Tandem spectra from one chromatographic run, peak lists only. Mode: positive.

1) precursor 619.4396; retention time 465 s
125.9913(0.52%)
269.9355(0.78%)
287.9473(0.65%)
289.9436(1.22%)
290.9278(0.88%)
291.9401(0.95%)
309.9510(0.56%)
311.9484(0.58%)
329.9576(0.52%)
331.9547(2.57%)
333.9518(0.70%)
349.9664(0.52%)
351.9607(1.74%)
353.9549(0.91%)
371.9717(0.54%)
373.9634(0.66%)
393.9687(4.24%)
395.9669(0.80%)
411.9809(0.53%)
413.9793(2.50%)
415.9726(2.15%)
455.9884(4.03%)
457.9853(1.37%)
475.9944(3.84%)
477.9899(7.28%)
540.0059(17.68%)
541.0118(1.57%)
558.0153(5.53%)
559.0211(0.78%)
619.4394(100.00%)

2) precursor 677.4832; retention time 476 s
158.9643(3.21%)
200.9525(12.56%)
216.9227(1.43%)
226.9539(1.83%)
336.9310(2.10%)
677.4816(100.00%)

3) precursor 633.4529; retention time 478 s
158.9649(5.78%)
226.9504(12.94%)
633.4551(100.00%)

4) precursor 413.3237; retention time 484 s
216.9243(5.55%)
413.3242(100.00%)

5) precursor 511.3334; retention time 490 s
128.9545(8.35%)
256.2667(8.35%)
287.0543(5.40%)
349.0233(5.27%)
511.3314(100.00%)

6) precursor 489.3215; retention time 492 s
90.9757(13.28%)
158.9670(6.64%)
216.9241(4.50%)
226.9507(5.43%)
265.0828(4.72%)
489.3212(100.00%)

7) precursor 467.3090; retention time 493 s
64.9788(5.65%)
128.9539(5.10%)
467.3090(100.00%)

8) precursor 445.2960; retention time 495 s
90.9757(13.22%)
128.9541(18.21%)
443.3362(9.52%)
445.2943(100.00%)

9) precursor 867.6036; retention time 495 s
90.9787(1.13%)
158.9664(2.79%)
200.9514(3.22%)
216.9194(1.89%)
226.9500(2.89%)
394.8878(1.13%)
462.8772(1.18%)
867.6022(100.00%)

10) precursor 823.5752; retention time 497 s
158.9641(1.51%)
200.9503(0.53%)
216.9232(1.69%)
218.9199(0.67%)
226.9515(2.41%)
823.5754(100.00%)

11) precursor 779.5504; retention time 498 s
779.5492(100.00%)

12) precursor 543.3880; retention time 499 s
132.9865(4.33%)
200.9522(29.98%)
226.9512(4.61%)
283.2616(3.86%)
311.2917(4.47%)
336.9275(5.22%)
540.5411(5.59%)
543.3880(100.00%)

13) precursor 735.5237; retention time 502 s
158.9656(1.37%)
200.9526(3.63%)
216.9232(1.66%)
226.9509(1.50%)
326.8948(1.34%)
401.3020(1.59%)
735.5217(100.00%)

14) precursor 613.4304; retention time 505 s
158.9655(8.62%)
200.9535(3.98%)
216.9211(4.50%)
218.9169(4.13%)
226.9499(7.28%)
610.3463(17.82%)
611.3408(9.92%)
613.4290(100.00%)

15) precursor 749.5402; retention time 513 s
90.9757(3.78%)
158.9646(2.85%)
200.9516(4.64%)
216.9234(4.19%)
218.9183(2.47%)
226.9504(11.53%)
274.8812(1.77%)
352.9013(1.93%)
749.5390(100.00%)

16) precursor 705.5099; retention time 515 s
158.9622(1.87%)
200.9517(1.89%)
226.9514(17.58%)
232.9138(2.42%)
310.9253(1.72%)
703.4575(1.83%)
705.5125(100.00%)

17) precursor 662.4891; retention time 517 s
136.0586(8.22%)
200.9525(33.50%)
252.8760(10.15%)
352.9018(7.71%)
662.4883(100.00%)

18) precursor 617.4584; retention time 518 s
125.9918(2.99%)
216.9260(2.87%)
245.9398(2.08%)
247.9330(2.33%)
248.9786(2.47%)
269.9368(4.52%)
274.9280(1.86%)
287.9470(4.45%)
289.9424(4.15%)
290.9256(2.90%)
291.9367(4.51%)
311.9468(3.24%)
331.9549(6.99%)
333.9517(4.51%)
351.9596(8.58%)
353.9525(6.14%)
354.9445(2.56%)
373.9649(2.93%)
391.9831(2.17%)
393.9728(13.50%)
395.9630(3.73%)
411.9810(1.90%)
413.9767(9.95%)
415.9706(8.42%)
416.9522(2.54%)
455.9874(10.38%)
457.9832(4.21%)
475.9924(17.14%)
477.9871(19.53%)
478.9789(2.05%)
494.0058(2.72%)
539.9464(2.10%)
540.0065(74.71%)
541.0046(2.25%)
558.0167(23.65%)
617.4585(100.00%)

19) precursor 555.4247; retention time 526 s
158.9634(6.62%)
184.8909(2.92%)
200.9506(4.59%)
216.9246(4.25%)
218.9198(2.61%)
226.9514(13.65%)
553.2738(3.98%)
555.4227(100.00%)

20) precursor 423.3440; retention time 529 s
80.9471(4.59%)
90.9777(13.54%)
158.9631(8.89%)
184.8886(5.10%)
216.9198(6.30%)
226.9488(4.70%)
423.3441(100.00%)

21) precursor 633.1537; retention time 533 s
90.9773(1.31%)
158.9632(1.75%)
184.8896(1.07%)
223.0635(1.87%)
226.8780(1.53%)
226.9510(9.48%)
268.9920(0.98%)
294.8741(1.09%)
299.0583(1.07%)
329.2394(2.32%)
355.0703(1.24%)
356.0765(1.38%)
357.0646(2.58%)
362.8557(1.12%)
373.0942(1.09%)
631.4772(1.34%)
633.1494(100.00%)

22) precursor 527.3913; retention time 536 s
158.9627(5.62%)
184.8878(14.38%)
185.8901(5.36%)
200.9530(11.02%)
252.8762(8.08%)
524.3646(5.04%)
525.2842(7.19%)
527.3922(100.00%)

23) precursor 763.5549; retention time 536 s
158.9637(1.95%)
200.9537(1.53%)
216.9213(2.76%)
226.9498(7.93%)
352.8956(1.91%)
763.5546(100.00%)

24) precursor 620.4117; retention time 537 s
125.9916(3.40%)
204.9741(3.01%)
245.9368(2.69%)
247.9316(2.53%)
269.9365(2.55%)
274.9329(2.39%)
289.9431(5.68%)
290.9269(4.41%)
291.9364(3.16%)
311.9460(3.01%)
329.9631(3.13%)
331.9556(10.98%)
333.9543(2.29%)
349.9649(4.21%)
351.9615(8.17%)
352.9424(3.24%)
353.9590(5.33%)
373.9703(2.33%)
391.9717(2.42%)
393.9716(21.20%)
395.9722(2.62%)
413.9772(14.84%)
415.9708(10.32%)
433.9819(2.48%)
455.9875(17.21%)
456.9890(2.47%)
457.9874(5.21%)
475.9940(19.92%)
477.9893(39.50%)
478.9962(3.04%)
495.9959(2.35%)
540.0060(100.00%)
541.0077(12.04%)
558.0190(25.85%)
559.0175(4.02%)
620.4104(11.10%)

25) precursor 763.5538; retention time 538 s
158.9623(6.04%)
200.9522(9.53%)
216.9198(16.50%)
226.9509(44.29%)
294.9355(4.61%)
352.9030(5.32%)
420.8909(5.05%)
763.5543(100.00%)

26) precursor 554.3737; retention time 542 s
158.9645(52.90%)
184.8876(30.16%)
216.9228(27.38%)
226.9503(60.09%)
242.8475(19.26%)
550.6221(17.63%)
551.6365(81.89%)
552.6318(25.75%)
554.3808(100.00%)

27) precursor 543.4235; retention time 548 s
64.9794(1.02%)
158.9612(1.92%)
184.8879(1.84%)
200.9530(15.39%)
226.8766(1.79%)
226.9522(1.63%)
252.8726(1.66%)
256.2645(1.08%)
283.2641(1.16%)
284.2910(0.80%)
294.8652(2.09%)
336.9283(1.52%)
540.5196(0.79%)
543.4232(100.00%)

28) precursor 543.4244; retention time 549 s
184.8884(7.36%)
200.9517(59.77%)
216.9207(3.68%)
226.8755(3.50%)
226.9515(4.67%)
252.8772(8.53%)
256.2625(3.73%)
294.8629(3.73%)
320.8616(5.88%)
336.9289(6.51%)
540.5317(4.13%)
543.4232(100.00%)

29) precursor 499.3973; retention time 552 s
90.9767(12.10%)
158.9640(22.31%)
184.8884(17.90%)
226.9512(16.20%)
227.9587(1.93%)
252.8755(7.48%)
499.3987(100.00%)

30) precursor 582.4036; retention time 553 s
174.9501(3.77%)
182.8921(4.61%)
184.8919(8.51%)
242.8475(5.84%)
252.8781(5.37%)
302.8553(3.77%)
310.8369(4.40%)
320.8636(7.66%)
582.4035(100.00%)

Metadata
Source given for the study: Marine Sediment
Mass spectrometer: impact
Study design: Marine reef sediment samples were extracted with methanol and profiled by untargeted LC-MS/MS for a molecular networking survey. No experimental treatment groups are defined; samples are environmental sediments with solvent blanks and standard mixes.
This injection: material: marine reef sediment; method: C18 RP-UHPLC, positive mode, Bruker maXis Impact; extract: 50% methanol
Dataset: SEED Sediment Samples Dec 2018
Accession: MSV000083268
